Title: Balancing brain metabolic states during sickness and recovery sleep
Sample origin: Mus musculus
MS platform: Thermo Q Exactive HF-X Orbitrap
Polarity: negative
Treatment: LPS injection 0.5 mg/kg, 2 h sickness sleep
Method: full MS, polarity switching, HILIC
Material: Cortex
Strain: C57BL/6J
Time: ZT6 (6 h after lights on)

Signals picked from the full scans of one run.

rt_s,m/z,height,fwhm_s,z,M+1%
361,178.0720,5.7e5,17,1,8
361,264.1087,4.3e5,18,1,14
362,138.0195,3.8e6,17,-,-
362,143.1076,3.4e6,10,-,-
362,237.1244,2.0e6,129,-,-
362,155.0461,5.7e5,24,1,9
362,174.9565,5.5e5,12,-,-
362,116.0716,4.8e5,17,-,-
362,107.0362,4.3e5,6,-,-
362,270.1016,3.9e5,19,1,10
362,202.1084,3.6e5,20,-,-
362,91.0301,3.0e5,6,-,-
363,106.0410,1.7e6,5,-,-
363,132.0566,2.7e5,5,-,-
366,101.0607,4.4e6,19,-,-
366,73.0294,2.1e6,21,-,-
366,101.0243,7.2e5,117,-,-
367,121.0294,4.1e6,37,-,-
367,174.9565,6.1e5,6,-,-
367,123.0215,5.6e5,33,-,-
368,115.0399,9.9e5,14,-,-
370,107.0362,4.1e6,5,-,-
370,106.0410,3.0e6,5,-,-
370,132.0566,2.2e6,5,-,-
370,134.0471,1.9e6,5,-,-
370,121.0518,1.3e6,5,-,-
370,135.0662,1.1e6,5,-,-
370,109.0406,9.2e5,5,-,-
370,163.0621,8.9e5,5,-,-
370,171.0669,7.8e5,5,-,-
370,148.0515,7.7e5,5,-,-
370,133.0519,7.5e5,8,-,-
370,102.0559,7.3e5,23,-,-
370,136.0515,5.5e5,5,-,-
370,134.0359,5.4e5,5,-,-
370,159.0669,4.8e5,5,-,-
370,174.0988,4.8e5,7,-,-
370,150.0671,4.2e5,5,-,-
370,120.0566,4.0e5,5,-,-
370,91.0300,3.9e5,3,-,-
370,189.0776,3.5e5,6,-,-
370,173.0826,3.4e5,5,-,-
370,108.0205,3.4e5,7,-,-
371,123.0215,6.3e5,5,-,-
372,166.9936,1.4e6,26,-,-
372,172.9578,6.1e5,61,-,-
374,115.0764,4.4e6,8,-,-
374,93.0345,4.0e6,27,-,-
375,105.0192,4.0e5,36,-,-
376,84.0090,1.2e6,46,-,-
377,157.1233,4.5e6,17,-,-
377,129.0920,2.6e6,14,-,-
377,106.0409,1.4e6,5,-,-
377,152.9957,8.6e5,21,-,-
377,135.9450,6.0e5,138,-,-
377,87.0087,6.0e5,32,-,-
377,123.0215,5.8e5,10,-,-
377,152.0352,5.6e5,133,-,-
377,107.0362,3.1e5,6,-,-
377,132.0566,2.7e5,6,-,-
377,135.0450,2.7e5,89,-,-
378,135.0312,1.8e6,11,1,5
378,85.0294,1.1e6,25,-,-
378,478.1613,7.2e5,12,1,15
378,112.9855,6.8e5,19,-,-
378,449.0244,3.8e5,14,-,-
378,268.0708,2.9e5,11,-,-
379,76.9700,8.7e5,28,-,-
380,96.9773,6.5e5,95,-,-
381,254.0153,3.6e5,34,-,-
383,101.0607,4.4e6,7,-,-
383,121.0294,4.1e6,14,-,-
383,93.0345,3.9e6,11,-,-
383,138.0195,3.7e6,7,-,-
383,173.0090,1.3e6,16,-,-
383,95.9801,9.8e5,23,-,-
383,170.9968,8.4e5,101,-,-
383,391.0647,3.6e5,21,-,-
384,73.0294,2.0e6,10,-,-
385,154.0575,2.4e6,5,-,-
385,107.0362,1.7e6,6,-,-
385,83.0250,5.4e5,7,-,-
385,148.0515,3.1e5,7,-,-
385,136.0515,3.0e5,6,-,-
385,82.0410,2.8e5,6,-,-
386,106.0410,1.3e6,5,-,-
386,109.0406,7.3e5,7,-,-
386,132.0566,6.8e5,6,-,-
386,121.0518,6.0e5,6,-,-
386,91.0301,3.2e5,5,-,-
386,131.0362,2.7e5,5,-,-
387,173.0090,1.4e6,12,-,-
387,147.0298,1.2e6,9,-,-
387,123.9019,3.4e5,27,-,-
388,390.1340,4.5e5,8,1,15
389,78.9590,4.6e5,50,-,-
389,350.1091,3.1e5,29,-,-
390,101.0607,4.3e6,18,-,-
390,138.0195,3.6e6,10,-,-
390,163.0611,2.3e6,8,1,6
390,89.0244,1.8e6,28,-,-
390,148.0437,1.8e6,14,-,-
390,166.9935,1.2e6,7,-,-
390,84.0090,1.2e6,9,-,-
390,136.0402,2.7e5,12,-,-
392,208.9345,6.0e5,6,-,-
393,151.0399,6.8e5,36,-,-
394,208.9857,1.6e6,6,-,-
395,135.0298,2.9e6,8,-,-
395,76.9700,9.1e5,14,-,-
395,152.9957,7.3e5,6,-,-
395,78.9590,4.4e5,7,-,-
396,174.9565,1.1e6,27,-,-
396,115.0399,8.5e5,23,-,-
397,157.1233,4.5e6,21,-,-
397,121.0294,4.3e6,21,-,-
397,143.1076,3.3e6,18,-,-
397,147.0298,1.4e6,10,-,-
397,372.9706,1.2e6,43,1,12
397,174.0406,9.8e5,73,-,-
397,123.0215,6.5e5,42,-,-
397,173.0566,4.8e5,11,-,-
397,226.0123,4.1e5,7,-,-
397,371.9742,3.1e5,41,-,-
398,98.9668,3.7e6,7,-,-
398,210.9315,6.2e5,8,-,-
400,95.9801,1.0e6,43,-,-
400,222.0982,5.3e5,14,1,9
401,73.0294,2.1e6,8,-,-
401,93.0013,8.1e5,116,-,-
402,147.0298,1.4e6,5,-,-
402,174.9565,1.2e6,6,-,-
402,87.0087,9.6e5,20,-,-
402,258.0748,5.6e5,14,1,12
404,115.0399,8.6e5,17,-,-
405,196.0648,1.9e6,12,-,-
405,173.0090,1.4e6,10,-,-
406,208.9857,4.0e6,12,-,-
406,228.9933,2.6e6,15,-,-
406,203.0825,1.8e6,5,-,-
407,115.0763,4.4e6,6,-,-
409,187.0975,7.7e5,8,-,-
410,157.1233,4.0e6,19,-,-
410,143.1076,3.1e6,9,-,-
411,115.0763,4.3e6,8,-,-
411,203.0826,2.9e6,8,1,12
411,129.0920,2.2e6,9,-,-
411,147.0298,2.0e6,9,-,-
411,73.0294,1.8e6,11,-,-
411,189.0040,7.0e5,32,-,-
412,138.0195,3.2e6,5,-,-
412,173.0090,1.9e6,6,-,-
412,242.0782,1.4e6,9,1,13
412,278.0547,9.8e5,9,1,11
413,94.9250,7.6e5,11,-,-
414,196.0648,2.6e6,9,1,9
414,89.0244,1.8e6,7,-,-
414,197.8079,7.0e5,5,-,-
414,107.0362,6.4e5,7,-,-
414,195.8107,5.8e5,7,-,-
414,132.0566,3.1e5,9,-,-
414,334.9914,3.0e5,11,-,-
415,239.0036,8.3e5,9,-,-
415,96.9771,8.1e5,15,-,-
415,316.9807,4.7e5,12,-,-
416,129.0920,2.2e6,6,-,-
418,243.0621,2.8e6,10,1,10
418,142.9984,1.3e6,17,-,-
418,212.0233,4.6e5,7,-,-
419,147.0298,2.2e6,9,-,-
419,248.0541,2.2e6,28,-,-
419,210.9828,2.0e6,17,-,-
419,256.0593,1.7e6,16,1,10
419,312.9082,1.0e6,26,1,26
419,106.0410,8.2e5,5,-,-
419,286.9118,8.0e5,19,-,-
419,189.0404,7.3e5,8,-,-
419,232.9246,6.4e5,19,-,-
419,97.9730,5.0e5,20,-,-
419,198.9542,4.6e5,50,-,-
419,153.0305,3.8e5,10,-,-
420,173.0090,3.4e6,12,1,6
420,181.0288,1.8e6,8,1,4
420,174.9565,1.6e6,5,-,-
420,92.9279,1.4e6,17,-,-
420,72.9430,6.1e5,11,-,-
420,276.9314,4.3e5,19,-,-
420,288.9088,3.9e5,19,-,-
420,134.8647,3.2e5,33,-,-
420,329.9224,2.9e5,18,-,-
421,294.9932,1.5e6,29,1,7
421,330.9187,1.3e6,18,1,22
421,258.9209,9.1e5,24,-,-
421,78.9590,5.2e5,40,-,-
421,156.9460,4.7e5,46,-,-
421,188.0927,3.8e5,37,-,-
421,258.0749,3.7e5,9,-,-
421,252.9414,3.2e5,16,-,-
421,211.0393,3.0e5,9,-,-
421,311.9119,2.7e5,20,-,-
